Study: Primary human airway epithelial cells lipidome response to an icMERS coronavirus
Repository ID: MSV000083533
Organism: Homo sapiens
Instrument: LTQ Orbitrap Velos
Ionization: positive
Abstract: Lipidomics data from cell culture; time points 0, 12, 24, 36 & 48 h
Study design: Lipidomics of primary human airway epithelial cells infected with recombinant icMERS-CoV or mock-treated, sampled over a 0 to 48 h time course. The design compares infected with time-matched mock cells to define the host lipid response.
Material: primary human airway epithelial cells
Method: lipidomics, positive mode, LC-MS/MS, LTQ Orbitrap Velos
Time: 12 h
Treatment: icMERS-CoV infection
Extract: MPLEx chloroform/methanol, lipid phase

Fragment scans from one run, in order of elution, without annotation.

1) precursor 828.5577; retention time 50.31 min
      质荷比      相对强度
===================
  184.039       549
  472.334       183
  532.770        42
  560.650        56
  606.612        58
  640.595        45
  643.766       162
  674.562        59
  754.617       181
  768.787        74
  770.786        75
  792.452        42
  810.642       999
  811.630       144
  819.604       107

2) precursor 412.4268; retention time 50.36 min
      质荷比      相对强度
===================
  144.013        89
  171.008        96
  180.882        81
  189.016       304
  260.086        97
  261.287        88
  280.324        96
  298.313       248
  301.141       614
  366.374       265
  382.404       214
  394.403       999

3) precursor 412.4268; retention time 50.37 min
      质荷比      相对强度
===================
  301.170        84
  366.438       253
  377.445       275
  380.444        52
  382.449        54
  394.482       999
  395.414       399

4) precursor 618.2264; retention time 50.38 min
      质荷比      相对强度
===================
  280.218       765
  308.180       158
  335.301        43
  336.313        44
  339.381       243
  383.457        48
  459.405        44
  476.410        65
  497.582        43
  514.454        41
  516.549        46
  529.716        52
  543.641        91
  544.778        85
  554.583        75
  555.600        43
  558.651        67
  559.816       167
  573.460        42
  581.697        76
  582.606        56
  583.689        60
  599.657       284
  600.555       999
  601.400       157

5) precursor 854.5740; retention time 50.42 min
      质荷比      相对强度
===================
  265.187       106
  291.245       116
  309.325       130
  384.365        90
  402.482       104
  425.427       110
  441.392       110
  454.417       102
  490.459       108
  559.250       166
  599.389       114
  600.586       110
  614.691        88
  669.754       274
  684.476       100
  699.526       130
  713.556       174
  737.762       330
  739.813       711
  740.615       130
  778.560       107
  779.176       121
  791.802       105
  795.686       220
  797.027       141
  801.718        82
  836.767       999
  837.764       854

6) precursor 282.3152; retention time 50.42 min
      质荷比      相对强度
===================
  114.122        51
  154.198        46
  168.210        43
  179.191        54
  212.149       136
  222.202        43
  240.284        58
  264.288       405
  265.281       999
  266.234        50

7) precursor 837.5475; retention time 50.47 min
      质荷比      相对强度
===================
  184.127       213
  345.279       122
  475.360       166
  481.348       174
  499.405       558
  501.378        90
  537.617        85
  563.271        94
  566.440        86
  577.717       381
  581.336       241
  583.518       133
  590.758        87
  593.440        81
  626.883       104
  652.615       999
  678.628        80
  706.017       393
  706.769       739
  709.714        87
  722.817       326
  759.725        94
  763.556       194
  777.998       206
  778.914       163
  779.997       150
  819.786       760
  820.780       316

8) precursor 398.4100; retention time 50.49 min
      质荷比      相对强度
===================
  102.091       137
  150.088        59
  237.248        75
  260.716        61
  291.745        65
  303.226        75
  326.697        68
  368.387       153
  370.403       999
  371.351       101
  380.388       794
  387.342        67

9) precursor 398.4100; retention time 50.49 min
      质荷比      相对强度
===================
  111.040        48
  199.163       134
  299.233       881
  300.330       116
  324.361        80
  342.373        80
  371.442       197
  380.434       999
  381.450       404

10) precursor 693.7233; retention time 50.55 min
      质荷比      相对强度
===================
  184.073       999
  185.077       243
  186.077       200
  187.081        48
  340.357        65
  354.372       271

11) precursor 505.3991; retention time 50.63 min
      质荷比      相对强度
===================
  137.136        57
  139.094        54
  179.098        52
  221.066        55
  224.195        47
  225.184        49
  252.247        59
  279.276        64
  307.300        50
  377.279        90
  386.476        92
  387.455        54
  400.494        55
  401.304        58
  413.433        56
  429.355        62
  444.526        46
  446.367        70
  447.348       197
  449.317       334
  459.664       104
  461.851        47
  469.705        55
  472.497       224
  487.461       999
  488.459       172
  489.421        57
  497.185       112

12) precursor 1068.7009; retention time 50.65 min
      质荷比      相对强度
===================
  564.633       138
  582.632       999
  744.601       361
  905.957        68
  906.860       405
 1050.871       129

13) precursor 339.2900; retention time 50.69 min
      质荷比      相对强度
===================
   81.100        98
   85.110        41
   95.116       122
   97.134       150
  107.071        57
  109.131       129
  121.088       160
  123.133        90
  125.062        78
  135.065       191
  137.149        52
  139.151        46
  149.181       105
  163.177       103
  177.167        57
  191.214        44
  205.198        74
  265.238       999
  321.301       122

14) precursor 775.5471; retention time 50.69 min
      质荷比      相对强度
===================
  184.073       999
  185.077       124
  339.289       157
  590.523        58

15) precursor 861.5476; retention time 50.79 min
      质荷比      相对强度
===================
  157.932        51
  184.073       758
  215.861        49
  252.268        57
  264.268       300
  265.272       154
  283.019       999
  284.022       308
  285.023       162
  368.721        52
  407.145        50
  516.228        59
  568.156        60
  579.525       230
  634.280        59
  751.544        51

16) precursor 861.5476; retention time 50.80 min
      质荷比      相对强度
===================
  283.031       178
  283.976        74
  285.005        40
  518.564        84
  519.700       109
  536.672        73
  537.665       178
  578.665        55
  579.618        41
  601.565       305
  699.717        58
  730.649       999
  843.794        89
  844.850        49

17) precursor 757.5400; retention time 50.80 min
      质荷比      相对强度
===================
  155.010        82
  184.073       999
  185.077       182
  186.078        61
  339.289       139

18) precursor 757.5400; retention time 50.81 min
      质荷比      相对强度
===================
  184.026       378
  185.082        48
  281.092        47
  339.302       999
  340.337        48
  419.342        97
  429.211        53
  503.276        56
  640.463        43
  683.716       130
  739.731       935
  740.695        62

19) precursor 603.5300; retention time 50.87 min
      质荷比      相对强度
===================
  247.234        92
  265.239       507
  271.316        56
  272.323        91
  273.225        46
  313.285       615
  314.280       999
  315.352       515
  321.306       231
  341.328       101
  342.352       181
  343.402       137
  529.631       121
  585.630        91

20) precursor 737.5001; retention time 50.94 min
      质荷比      相对强度
===================
  184.132       999
  185.189        99
  397.479        72
  551.801       132
  552.697       875
  553.645       154
  557.740       113
  569.659       115
  587.455       102
  596.701       340
  610.029       125
  614.702        76
  625.601       112
  633.710       124
  639.570       168
  649.623       138
  661.728       121
  674.611        87
  677.601       144
  678.352       126
  679.795       240
  702.816       110
  705.784       166
  707.673       115
  708.716       108
  718.832       126
  719.705       814
  720.906       173

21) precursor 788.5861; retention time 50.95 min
      质荷比      相对强度
===================
  184.069       999
  185.073       119
  601.641        70
  602.634        78
  603.652       945
  730.655       568
  732.561        41
  770.875       210

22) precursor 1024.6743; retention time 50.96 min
      质荷比      相对强度
===================
  519.671        52
  520.618       462
  538.612       106
  671.487        64
  682.641        80
  700.770        58
  844.789       140
  862.708       193
 1006.815       999

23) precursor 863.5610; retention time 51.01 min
      质荷比      相对强度
===================
  333.267        40
  427.323        53
  499.303        91
  507.384        40
  519.668        46
  520.764       124
  521.681       171
  525.283       248
  532.605        42
  538.809        50
  581.459       196
  599.509        53
  603.559       290
  606.643        43
  639.023        40
  730.768        94
  731.711       454
  732.695       999
  733.391        48
  743.520        52
  790.960        42
  805.988        75
  829.323        50
  845.749       833
  846.755        57

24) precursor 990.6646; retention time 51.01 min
      质荷比      相对强度
===================
  205.123        50
  219.174       336
  323.148        72
  471.201       999
  527.263       484
  563.227       253
  583.326       567
  619.303        85
  637.264        70
  639.389       147
  675.358        71
  695.452       141
  731.416        64

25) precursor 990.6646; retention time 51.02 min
      质荷比      相对强度
===================
  471.307       239
  527.357       173
  563.344        49
  583.446       242
  635.484        43
  637.250       999
  639.514        44
  675.572        49
  692.790       243
  693.432       698
  695.583        40
  731.558        53
  748.813       145
  749.492       312
  805.330       116

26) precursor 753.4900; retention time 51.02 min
      质荷比      相对强度
===================
  146.982       999
  184.073       759
  185.077        90
  547.471       138
  548.474       289
  569.452       150
  570.458       396
  694.446        73

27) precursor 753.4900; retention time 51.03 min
      质荷比      相对强度
===================
  184.081        69
  569.520       138
  570.601       150
  693.538       871
  694.539       999
  735.651        45

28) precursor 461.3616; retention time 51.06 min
      质荷比      相对强度
===================
   83.093        43
   85.103       212
   99.069       367
  113.107        41
  141.076       753
  148.989        81
  155.042       556
  289.256       999
  303.126       859
  307.181       325
  321.231       294
  443.462        95

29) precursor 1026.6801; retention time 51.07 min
      质荷比      相对强度
===================
  520.596        83
  521.690       173
  522.659       134
  538.620        54
  539.596        47
  684.763        40
  702.696        75
  846.742       107
  864.543       135
 1008.804       999

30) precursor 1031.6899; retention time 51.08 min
      质荷比      相对强度
===================
  264.320       232
  435.378       144
  509.652       259
  545.783       224
  590.671       156
  595.462       189
  616.567       143
  660.578       247
  680.821       242
  699.745       182
  704.762       141
  718.943       234
  731.565       189
  752.824       159
  758.993       266
  759.751       181
  790.805       225
  830.854       141
  869.513       153
  890.879       429
  899.782       152
  934.110       191
  946.202       326
  955.870       322
  970.698       447
  973.856       422
 1001.132       275
 1013.649       999
